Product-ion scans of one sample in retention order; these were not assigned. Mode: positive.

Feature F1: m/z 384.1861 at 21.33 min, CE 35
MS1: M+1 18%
293.0943 <94>
310.3000 <151>
310.9008 <999>
366.1833 <40>
374.4597 <30>

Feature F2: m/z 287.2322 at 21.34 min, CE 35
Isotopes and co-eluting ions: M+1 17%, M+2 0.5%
86.0773 <639>
126.1376 <132>
130.1497 <412>
132.1126 <999>
182.1012 <639>
183.1281 <83>
200.1239 <990>
201.2212 <119>
228.1332 <314>
241.2639 <399>

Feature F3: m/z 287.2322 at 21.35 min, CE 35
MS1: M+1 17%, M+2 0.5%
86.0265 <614>
87.0827 <357>
130.0263 <412>
132.1550 <756>
182.1915 <235>
183.0982 <824>
200.1210 <579>
201.2052 <999>
229.2475 <359>
242.1581 <681>

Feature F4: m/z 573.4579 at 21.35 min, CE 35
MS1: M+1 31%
287.2540 <999>

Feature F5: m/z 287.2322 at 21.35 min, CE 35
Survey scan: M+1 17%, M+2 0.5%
86.1020 <660>
87.1129 <527>
132.0632 <961>
133.1576 <728>
134.1154 <519>
184.1013 <576>
200.0542 <441>
201.1687 <697>
202.1877 <999>
230.1812 <420>

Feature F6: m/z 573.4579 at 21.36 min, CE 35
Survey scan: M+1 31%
287.3125 <999>
288.2786 <870>

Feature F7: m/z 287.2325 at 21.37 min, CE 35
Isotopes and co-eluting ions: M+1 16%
86.0411 <702>
126.1124 <113>
130.0761 <386>
132.0656 <980>
182.1204 <607>
183.1473 <80>
200.0973 <999>
201.2037 <123>
228.1273 <307>
241.2184 <382>

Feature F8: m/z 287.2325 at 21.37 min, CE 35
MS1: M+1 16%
112.0807 <39>
130.0293 <295>
131.0460 <126>
132.0613 <686>
133.1331 <497>
182.1416 <250>
200.2522 <490>
201.0981 <999>
228.1377 <100>
229.2570 <236>

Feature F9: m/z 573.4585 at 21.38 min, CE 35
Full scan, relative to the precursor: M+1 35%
287.2149 <999>

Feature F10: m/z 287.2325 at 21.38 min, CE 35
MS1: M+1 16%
86.0994 <630>
87.0486 <420>
132.0846 <603>
133.1347 <720>
134.1640 <645>
184.2331 <525>
201.2220 <645>
202.2078 <999>
230.1229 <408>
243.1750 <643>

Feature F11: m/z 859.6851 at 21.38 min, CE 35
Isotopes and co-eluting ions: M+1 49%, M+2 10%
287.2862 <250>
573.1885 <999>

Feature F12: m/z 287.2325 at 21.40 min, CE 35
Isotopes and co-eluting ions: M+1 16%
85.9991 <671>
112.0544 <58>
126.0495 <137>
130.0618 <402>
132.0518 <999>
182.1496 <637>
200.0489 <944>
201.1765 <136>
228.1494 <235>
242.3051 <63>

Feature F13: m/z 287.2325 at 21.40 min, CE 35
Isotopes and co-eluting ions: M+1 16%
86.1139 <426>
126.1394 <88>
130.0829 <321>
132.0995 <742>
182.2055 <261>
183.1601 <699>
200.1859 <362>
201.2199 <999>
228.0963 <74>
229.2165 <297>

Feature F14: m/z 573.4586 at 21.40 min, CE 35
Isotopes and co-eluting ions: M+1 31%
287.2343 <999>

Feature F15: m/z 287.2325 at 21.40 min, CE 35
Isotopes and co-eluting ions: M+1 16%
86.0505 <705>
132.1028 <721>
133.0060 <494>
134.1551 <555>
182.0958 <378>
200.0087 <302>
201.1180 <623>
202.2171 <999>
230.2204 <353>
243.2906 <436>

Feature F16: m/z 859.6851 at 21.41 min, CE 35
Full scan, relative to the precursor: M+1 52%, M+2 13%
287.2903 <243>
573.1834 <999>

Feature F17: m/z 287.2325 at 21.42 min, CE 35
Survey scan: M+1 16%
86.0556 <596>
112.0740 <58>
126.0341 <118>
129.9973 <368>
132.0468 <877>
133.0421 <62>
182.1302 <480>
200.1205 <999>
201.1927 <80>
228.1707 <229>

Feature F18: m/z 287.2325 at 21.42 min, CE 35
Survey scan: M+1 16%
86.0037 <527>
87.0132 <313>
130.0757 <402>
132.0472 <999>
133.0786 <578>
183.1301 <675>
200.2447 <629>
201.1685 <848>
229.2142 <351>
242.2150 <681>

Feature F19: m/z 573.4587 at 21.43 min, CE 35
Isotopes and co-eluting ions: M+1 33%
287.2805 <999>

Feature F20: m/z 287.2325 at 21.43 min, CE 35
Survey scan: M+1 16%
86.0553 <682>
87.0083 <328>
132.0331 <700>
133.0281 <647>
134.1510 <557>
183.1966 <398>
184.1794 <691>
201.1771 <679>
202.1344 <999>
243.2980 <467>

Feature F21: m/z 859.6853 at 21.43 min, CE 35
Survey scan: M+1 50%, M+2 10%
287.3189 <240>
573.2593 <999>

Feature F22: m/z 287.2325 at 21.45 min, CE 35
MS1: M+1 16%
86.0349 <745>
126.0850 <170>
130.0764 <381>
132.1127 <983>
182.1549 <586>
200.0771 <999>
201.1952 <108>
228.0993 <255>
241.2181 <515>
242.2681 <84>

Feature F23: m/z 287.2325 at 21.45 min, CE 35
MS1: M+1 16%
86.0468 <609>
87.0948 <275>
130.0351 <338>
132.0705 <789>
133.1777 <590>
183.2227 <732>
200.1154 <462>
201.1363 <999>
229.2756 <260>
242.2673 <639>

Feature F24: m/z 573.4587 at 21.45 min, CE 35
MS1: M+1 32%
287.2451 <999>

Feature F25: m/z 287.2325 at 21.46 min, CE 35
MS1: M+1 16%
86.0971 <569>
87.0880 <344>
132.0852 <700>
133.0994 <372>
134.1614 <568>
184.2141 <498>
200.1804 <353>
201.1727 <480>
202.1896 <999>
243.2337 <501>

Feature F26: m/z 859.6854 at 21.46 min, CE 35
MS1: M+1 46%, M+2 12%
287.2863 <258>
573.2267 <999>

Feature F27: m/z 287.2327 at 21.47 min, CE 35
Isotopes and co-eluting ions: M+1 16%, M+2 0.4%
86.0493 <713>
126.1012 <103>
130.0254 <318>
132.1138 <817>
182.1610 <560>
183.1887 <70>
200.1212 <999>
201.2071 <63>
228.1447 <253>
229.2109 <57>

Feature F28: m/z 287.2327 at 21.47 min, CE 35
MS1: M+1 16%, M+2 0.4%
86.0832 <495>
130.0256 <349>
131.1745 <404>
132.0605 <844>
133.1530 <543>
182.1706 <299>
183.2059 <566>
200.1351 <575>
201.1727 <999>
229.2545 <456>

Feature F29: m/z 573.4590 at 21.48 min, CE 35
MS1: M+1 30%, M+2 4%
287.2381 <999>

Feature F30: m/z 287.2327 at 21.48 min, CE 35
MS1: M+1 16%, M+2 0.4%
85.9853 <487>
132.0876 <779>
133.0482 <567>
134.1579 <462>
182.1215 <337>
183.2063 <449>
201.1755 <657>
202.1120 <999>
230.2323 <358>
243.2812 <443>

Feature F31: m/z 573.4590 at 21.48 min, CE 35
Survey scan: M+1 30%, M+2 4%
287.2204 <999>
288.2657 <981>

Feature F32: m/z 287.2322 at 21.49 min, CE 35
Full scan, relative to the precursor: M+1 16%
86.0366 <670>
126.1164 <144>
130.0840 <377>
132.1010 <999>
182.1413 <508>
200.1083 <935>
201.1186 <104>
228.2419 <277>
241.2220 <409>
242.2628 <87>

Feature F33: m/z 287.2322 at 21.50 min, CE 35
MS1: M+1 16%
87.1088 <306>
126.0711 <112>
126.9730 <121>
130.1147 <341>
131.1322 <236>
132.0670 <814>
182.2362 <301>
200.1690 <541>
201.1323 <999>
229.2840 <326>

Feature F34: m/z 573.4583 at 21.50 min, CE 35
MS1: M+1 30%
287.2176 <999>

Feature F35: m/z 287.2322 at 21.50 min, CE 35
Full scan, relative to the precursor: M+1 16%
86.0258 <668>
132.1631 <724>
133.0668 <599>
134.0403 <502>
183.2042 <319>
184.1787 <582>
201.1136 <536>
202.2191 <999>
230.2080 <366>
243.2927 <507>

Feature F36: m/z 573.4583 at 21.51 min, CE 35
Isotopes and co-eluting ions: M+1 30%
287.2957 <999>
288.2673 <919>

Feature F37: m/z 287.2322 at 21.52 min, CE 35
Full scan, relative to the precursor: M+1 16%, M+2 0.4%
86.0418 <617>
126.1071 <90>
130.0296 <393>
132.1550 <999>
182.1350 <629>
200.0319 <842>
201.1651 <149>
228.2642 <172>
229.1852 <48>
241.2759 <360>

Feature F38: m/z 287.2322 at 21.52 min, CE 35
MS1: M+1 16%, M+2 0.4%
86.0791 <571>
126.1291 <48>
130.0921 <316>
132.0216 <659>
133.0225 <374>
183.2232 <682>
200.1799 <469>
201.2225 <999>
229.2240 <394>
242.2897 <264>

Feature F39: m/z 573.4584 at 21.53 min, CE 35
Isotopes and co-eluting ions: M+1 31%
287.2539 <999>

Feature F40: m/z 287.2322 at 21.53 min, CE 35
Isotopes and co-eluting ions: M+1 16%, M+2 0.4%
86.0809 <545>
132.1360 <717>
133.1370 <539>
134.1726 <499>
184.2315 <574>
185.1044 <796>
201.1614 <537>
202.1155 <999>
230.1618 <531>
243.2834 <476>

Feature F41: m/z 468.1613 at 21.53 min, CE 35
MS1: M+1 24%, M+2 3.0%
320.2230 <164>
362.2478 <107>
380.2964 <526>
406.2005 <72>
424.2192 <999>

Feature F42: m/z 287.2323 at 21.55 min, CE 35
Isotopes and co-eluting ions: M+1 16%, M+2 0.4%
126.0823 <109>
130.0718 <338>
132.1774 <999>
133.0512 <52>
182.2012 <525>
200.1109 <899>
201.2216 <106>
228.1605 <237>
229.2520 <59>
241.2939 <385>

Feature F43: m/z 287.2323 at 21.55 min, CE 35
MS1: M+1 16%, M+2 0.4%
86.1124 <458>
130.0189 <275>
132.0952 <541>
133.1042 <461>
182.1737 <290>
183.1312 <482>
200.0601 <408>
201.1654 <999>
229.2406 <208>
242.2246 <463>

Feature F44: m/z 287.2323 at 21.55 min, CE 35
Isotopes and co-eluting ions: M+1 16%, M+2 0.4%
86.0717 <423>
87.0583 <420>
132.0580 <723>
133.1500 <578>
134.1620 <595>
184.1537 <460>
185.0709 <999>
201.2478 <553>
202.1875 <882>
230.2931 <304>

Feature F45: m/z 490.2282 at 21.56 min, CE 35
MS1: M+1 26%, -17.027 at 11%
189.1190 <999>
225.0816 <46>
248.9785 <117>
419.0648 <114>
436.1054 <78>
436.9397 <149>
453.7234 <77>
454.7353 <548>
472.0031 <84>

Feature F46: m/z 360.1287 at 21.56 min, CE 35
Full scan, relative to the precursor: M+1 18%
126.9661 <440>
161.1458 <486>
189.0557 <999>
203.1923 <509>
230.8018 <978>
248.1080 <663>
266.1014 <588>
289.1968 <418>
306.9566 <728>
324.9606 <574>

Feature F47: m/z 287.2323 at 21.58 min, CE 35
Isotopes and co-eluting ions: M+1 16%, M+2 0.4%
86.1221 <679>
126.1047 <134>
130.1181 <379>
132.1315 <999>
182.1510 <614>
200.1068 <912>
201.1562 <75>
228.1341 <254>
241.1999 <511>
242.2839 <96>

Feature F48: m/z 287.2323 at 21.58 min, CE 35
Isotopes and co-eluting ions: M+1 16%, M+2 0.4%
86.0801 <437>
131.0777 <218>
132.1123 <589>
133.0777 <404>
182.1878 <222>
183.1406 <508>
200.0425 <297>
201.1605 <999>
229.1474 <231>
242.2257 <583>

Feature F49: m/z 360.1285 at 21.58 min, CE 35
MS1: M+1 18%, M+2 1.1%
127.0252 <412>
161.1453 <372>
189.0428 <999>
203.1770 <486>
230.9670 <766>
248.0786 <600>
266.0757 <498>
289.0084 <510>
307.0509 <594>
324.8989 <619>

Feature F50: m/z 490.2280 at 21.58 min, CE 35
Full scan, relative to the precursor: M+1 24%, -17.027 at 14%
171.0630 <36>
189.1548 <999>
225.1435 <30>
248.9690 <121>
419.0097 <124>
436.2461 <105>
436.9730 <121>
454.1562 <112>
454.9057 <494>
472.2462 <55>

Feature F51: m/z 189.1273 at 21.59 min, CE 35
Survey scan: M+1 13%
119.0622 <46>
145.0788 <98>
147.1156 <250>
156.0523 <64>
159.1709 <150>
171.1578 <999>
174.1273 <50>

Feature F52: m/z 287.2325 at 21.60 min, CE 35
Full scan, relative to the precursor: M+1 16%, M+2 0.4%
97.0597 <45>
126.0220 <114>
130.0800 <314>
132.0420 <999>
182.1541 <511>
183.1685 <54>
200.0941 <767>
201.2288 <105>
228.1728 <237>

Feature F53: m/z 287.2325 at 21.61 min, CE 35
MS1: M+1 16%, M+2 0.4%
86.1144 <478>
87.0902 <256>
130.0550 <219>
132.1284 <575>
133.1461 <450>
183.2352 <438>
200.0859 <308>
201.2042 <999>
229.2706 <221>
242.2879 <905>

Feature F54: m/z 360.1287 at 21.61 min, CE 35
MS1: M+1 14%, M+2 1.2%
126.9980 <480>
161.0705 <493>
189.1084 <999>
203.1606 <524>
230.8839 <823>
248.0556 <647>
266.0414 <624>
289.0308 <676>
306.8941 <714>
324.9395 <651>

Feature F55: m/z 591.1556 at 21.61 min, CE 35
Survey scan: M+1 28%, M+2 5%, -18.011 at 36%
412.2103 <39>
454.1364 <35>
555.1964 <43>
573.1313 <999>

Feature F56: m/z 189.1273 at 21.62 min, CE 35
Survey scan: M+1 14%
119.0940 <46>
147.1420 <262>
156.1597 <67>
159.0976 <166>
171.1228 <999>
174.1966 <45>

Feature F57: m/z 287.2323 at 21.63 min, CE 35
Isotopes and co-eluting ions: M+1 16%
126.0986 <128>
130.0723 <373>
132.1693 <999>
140.0851 <85>
182.1929 <625>
183.2032 <59>
200.1082 <827>
201.1701 <149>
241.2319 <864>

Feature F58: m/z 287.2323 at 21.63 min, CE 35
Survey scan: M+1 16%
86.0464 <268>
126.1210 <57>
130.0988 <137>
132.0858 <385>
133.1495 <221>
182.1461 <109>
200.1783 <209>
201.1772 <449>
229.1123 <163>
242.2831 <999>

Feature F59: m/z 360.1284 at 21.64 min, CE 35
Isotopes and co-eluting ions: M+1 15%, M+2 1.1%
127.0314 <485>
161.1555 <412>
189.1065 <999>
203.0903 <486>
230.9042 <776>
248.0093 <606>
266.1427 <572>
288.9852 <640>
306.9953 <657>
325.0056 <521>

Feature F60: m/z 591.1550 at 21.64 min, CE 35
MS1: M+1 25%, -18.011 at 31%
412.2408 <31>
573.2388 <999>

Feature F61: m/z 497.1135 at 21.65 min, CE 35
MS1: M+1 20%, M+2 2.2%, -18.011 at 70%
230.9562 <34>
356.8835 <35>
443.0298 <57>
460.2884 <33>
460.9828 <296>
478.8529 <999>

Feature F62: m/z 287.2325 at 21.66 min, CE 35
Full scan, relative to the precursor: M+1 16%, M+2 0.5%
86.1016 <550>
126.0735 <98>
130.0931 <148>
132.0519 <653>
139.9395 <59>
182.1748 <393>
200.0933 <848>
201.2456 <56>
228.1997 <135>
241.2522 <999>

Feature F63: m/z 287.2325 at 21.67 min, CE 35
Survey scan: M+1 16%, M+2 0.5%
86.0828 <188>
87.0722 <131>
132.0573 <284>
133.1537 <219>
182.1589 <105>
183.1696 <235>
200.1185 <192>
201.1853 <395>
229.2831 <122>
242.2459 <999>

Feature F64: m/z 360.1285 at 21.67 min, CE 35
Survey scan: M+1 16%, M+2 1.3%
127.0194 <464>
161.0621 <452>
189.0660 <999>
203.2131 <474>
231.0425 <668>
248.0469 <675>
266.0323 <573>
289.1228 <555>
306.9628 <674>
325.0836 <504>

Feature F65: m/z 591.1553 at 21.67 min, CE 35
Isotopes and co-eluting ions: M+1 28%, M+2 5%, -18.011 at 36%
555.2062 <40>
573.3141 <999>

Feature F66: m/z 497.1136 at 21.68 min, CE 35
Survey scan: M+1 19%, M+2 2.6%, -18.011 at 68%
231.1768 <38>
356.9641 <31>
442.9790 <71>
460.3052 <32>
460.9738 <282>
478.8801 <999>

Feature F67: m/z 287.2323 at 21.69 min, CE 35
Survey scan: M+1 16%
126.0507 <56>
130.0087 <132>
132.1278 <459>
140.0805 <83>
182.1793 <317>
200.0747 <545>
201.2119 <61>
228.1297 <124>
241.2995 <999>
242.2923 <208>

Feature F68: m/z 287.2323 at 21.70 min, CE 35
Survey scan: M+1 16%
86.0394 <244>
87.1119 <158>
132.0951 <278>
133.0163 <198>
183.2381 <252>
200.1148 <140>
201.1191 <393>
229.1683 <126>
242.3018 <999>
270.0634 <197>

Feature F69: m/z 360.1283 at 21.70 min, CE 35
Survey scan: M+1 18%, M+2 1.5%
126.9522 <465>
161.1197 <368>
189.0401 <999>
203.0782 <447>
230.7426 <896>
248.0328 <643>
266.1069 <580>
289.0536 <574>
306.9767 <644>
324.9760 <591>

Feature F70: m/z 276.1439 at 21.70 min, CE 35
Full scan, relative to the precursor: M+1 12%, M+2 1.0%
220.0808 <999>

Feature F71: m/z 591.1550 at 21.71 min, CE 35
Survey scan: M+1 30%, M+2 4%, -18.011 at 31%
412.3541 <72>
454.2766 <61>
480.1628 <73>
547.3652 <37>
555.2678 <64>
563.2542 <45>
572.5973 <120>
573.2832 <999>
574.2661 <30>
581.7463 <50>

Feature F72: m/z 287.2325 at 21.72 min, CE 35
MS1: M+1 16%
126.1558 <36>
130.1305 <144>
132.0489 <550>
140.0595 <47>
182.1929 <425>
183.1341 <42>
200.2021 <530>
201.1680 <35>
241.2612 <999>
242.2976 <237>

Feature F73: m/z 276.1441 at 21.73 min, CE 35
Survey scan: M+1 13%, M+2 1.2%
220.1098 <999>

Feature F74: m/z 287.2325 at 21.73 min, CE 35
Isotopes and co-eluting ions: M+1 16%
87.0655 <151>
132.0898 <360>
133.0508 <229>
182.0789 <116>
183.2256 <290>
200.2040 <160>
201.2150 <373>
229.2444 <99>
242.2222 <999>
270.1946 <446>

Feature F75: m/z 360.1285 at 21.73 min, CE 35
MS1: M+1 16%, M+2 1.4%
126.9237 <434>
161.0919 <418>
188.9828 <999>
203.1584 <454>
230.9854 <694>
248.0927 <559>
266.1385 <553>
289.0154 <573>
307.0194 <582>
325.0563 <546>

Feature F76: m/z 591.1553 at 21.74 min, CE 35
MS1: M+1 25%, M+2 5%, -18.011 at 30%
412.2458 <56>
428.2905 <55>
436.2905 <40>
454.1844 <111>
480.2916 <127>
547.3133 <38>
555.3365 <88>
563.4013 <57>
573.1340 <999>
582.3041 <61>

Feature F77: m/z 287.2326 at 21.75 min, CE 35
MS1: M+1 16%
86.1190 <441>
130.1390 <232>
132.0923 <659>
140.0311 <76>
182.1277 <512>
183.2281 <68>
200.1696 <702>
228.2549 <210>
241.2159 <999>
270.2587 <149>

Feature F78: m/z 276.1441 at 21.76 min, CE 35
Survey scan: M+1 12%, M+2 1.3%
220.0913 <999>

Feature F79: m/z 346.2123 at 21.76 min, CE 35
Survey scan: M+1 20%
132.1255 <178>
159.1656 <589>
185.0376 <290>
187.0818 <244>
188.1629 <408>
205.0566 <182>
231.1750 <735>
241.1373 <290>
242.1480 <175>
259.1716 <999>

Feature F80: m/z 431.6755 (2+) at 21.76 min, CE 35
220.1205 <216>
229.1750 <36>
230.1038 <38>
422.7484 <999>
423.4041 <105>
424.4231 <33>
468.2365 <46>
615.2425 <58>
616.2253 <36>
625.1499 <331>

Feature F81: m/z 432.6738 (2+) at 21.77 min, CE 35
220.1577 <184>
423.5323 <999>
424.5491 <72>
615.1922 <31>
616.2587 <38>
625.2241 <37>
626.3444 <114>
627.1989 <192>

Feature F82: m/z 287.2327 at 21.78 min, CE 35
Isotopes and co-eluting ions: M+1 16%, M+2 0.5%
86.1186 <773>
130.0676 <301>
132.1518 <885>
182.1740 <629>
183.1911 <182>
200.1456 <949>
228.2130 <258>
241.2097 <999>
242.2876 <330>
270.2156 <523>

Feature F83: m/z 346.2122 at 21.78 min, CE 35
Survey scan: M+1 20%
132.0510 <183>
159.1105 <492>
185.0611 <320>
187.0783 <229>
188.0928 <378>
205.1399 <170>
231.0833 <728>
241.1259 <290>
242.1711 <154>
259.1767 <999>

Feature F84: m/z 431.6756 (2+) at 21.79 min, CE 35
220.1722 <209>
229.0484 <33>
230.0352 <33>
422.6592 <999>
423.4412 <114>
468.2008 <39>
615.2438 <58>
616.2506 <32>
625.1467 <336>

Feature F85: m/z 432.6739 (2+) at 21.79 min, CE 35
220.1692 <198>
422.7578 <33>
423.4915 <999>
424.4586 <80>
615.2198 <45>
616.2059 <30>
625.2204 <41>
626.1574 <82>
627.1770 <222>

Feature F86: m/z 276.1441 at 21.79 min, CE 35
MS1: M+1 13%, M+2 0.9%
220.1051 <999>

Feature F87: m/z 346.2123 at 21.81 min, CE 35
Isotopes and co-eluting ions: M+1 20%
159.0528 <511>
185.0955 <314>
187.1400 <175>
188.1115 <463>
205.1673 <231>
231.1445 <618>
241.1407 <288>
242.3035 <167>
259.2147 <999>
260.2307 <144>

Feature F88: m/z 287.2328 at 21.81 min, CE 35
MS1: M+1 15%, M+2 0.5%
112.1002 <35>
126.1255 <90>
130.1232 <270>
132.0356 <767>
140.0997 <39>
182.1362 <659>
200.1500 <999>
228.2519 <275>
241.2761 <952>

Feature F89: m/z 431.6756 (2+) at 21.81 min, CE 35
220.1244 <209>
229.0529 <31>
230.1003 <39>
422.6671 <999>
423.3315 <99>
424.3200 <35>
468.1421 <39>
615.2101 <50>
616.2081 <39>
625.1804 <352>

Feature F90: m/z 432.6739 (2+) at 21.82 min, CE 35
220.1609 <264>
423.1084 <487>
423.7471 <999>
425.8070 <30>
468.1571 <35>
615.2197 <61>
616.2595 <48>
625.2728 <60>
626.1339 <105>
627.1540 <298>

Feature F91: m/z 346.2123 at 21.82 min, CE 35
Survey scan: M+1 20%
159.1375 <440>
160.1038 <290>
185.0806 <227>
188.1450 <527>
189.0744 <256>
231.1685 <566>
232.1164 <450>
242.1670 <354>
259.1501 <472>
260.2591 <999>

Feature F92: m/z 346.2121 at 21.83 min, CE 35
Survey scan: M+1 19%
132.0922 <155>
159.1064 <575>
185.0802 <301>
187.1598 <252>
188.0749 <451>
205.0809 <146>
231.1406 <586>
241.1461 <221>
242.0959 <137>
259.1962 <999>

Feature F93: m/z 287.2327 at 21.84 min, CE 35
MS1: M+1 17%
86.0545 <557>
112.0433 <38>
126.1031 <84>
130.0898 <245>
132.1594 <947>
182.1728 <521>
200.0965 <937>
228.1554 <347>
241.2485 <999>
269.2243 <45>

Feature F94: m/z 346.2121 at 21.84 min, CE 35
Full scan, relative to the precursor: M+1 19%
159.1541 <498>
160.2098 <318>
187.1464 <235>
188.0954 <469>
189.0821 <296>
231.0999 <558>
232.1997 <633>
242.1609 <417>
259.2964 <674>
260.1646 <999>

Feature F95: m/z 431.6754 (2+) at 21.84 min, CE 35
220.1575 <203>
313.1522 <32>
422.6197 <999>
423.4152 <114>
468.2554 <32>
615.1368 <60>
616.2386 <34>
625.1317 <304>

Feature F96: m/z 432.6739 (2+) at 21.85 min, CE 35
220.1443 <177>
422.8624 <55>
423.5898 <999>
468.2268 <31>
615.2850 <41>
616.2222 <35>
625.3636 <45>
626.3465 <102>
627.1967 <170>

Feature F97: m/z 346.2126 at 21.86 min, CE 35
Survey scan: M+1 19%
132.1368 <184>
159.0972 <550>
185.1006 <326>
187.0925 <319>
188.0881 <464>
205.0494 <183>
231.0756 <757>
241.1518 <241>
242.2460 <235>
259.1806 <999>

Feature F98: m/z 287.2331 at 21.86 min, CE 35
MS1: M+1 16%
86.1223 <641>
112.0364 <56>
126.1673 <150>
130.0782 <282>
132.1694 <999>
182.2126 <685>
200.1001 <936>
228.2679 <249>

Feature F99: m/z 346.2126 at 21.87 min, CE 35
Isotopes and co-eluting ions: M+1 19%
159.0942 <590>
160.1700 <392>
185.0447 <370>
187.1368 <296>
188.0888 <688>
231.1029 <852>
232.1964 <592>
242.1067 <434>
259.1664 <999>
260.2488 <983>

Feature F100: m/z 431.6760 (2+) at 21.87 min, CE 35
220.1021 <191>
229.0960 <33>
230.2478 <41>
422.6509 <999>
423.3365 <124>
468.2267 <41>
581.3271 <33>
615.1904 <58>
616.2284 <30>
625.1595 <310>

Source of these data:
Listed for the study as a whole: Physcomitrium patens, blank sample
Acquired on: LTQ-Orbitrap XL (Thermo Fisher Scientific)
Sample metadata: organism: Physcomitrium patens; strain: Gransden; treatment: 34S treatment; tissue: gametophore
Study: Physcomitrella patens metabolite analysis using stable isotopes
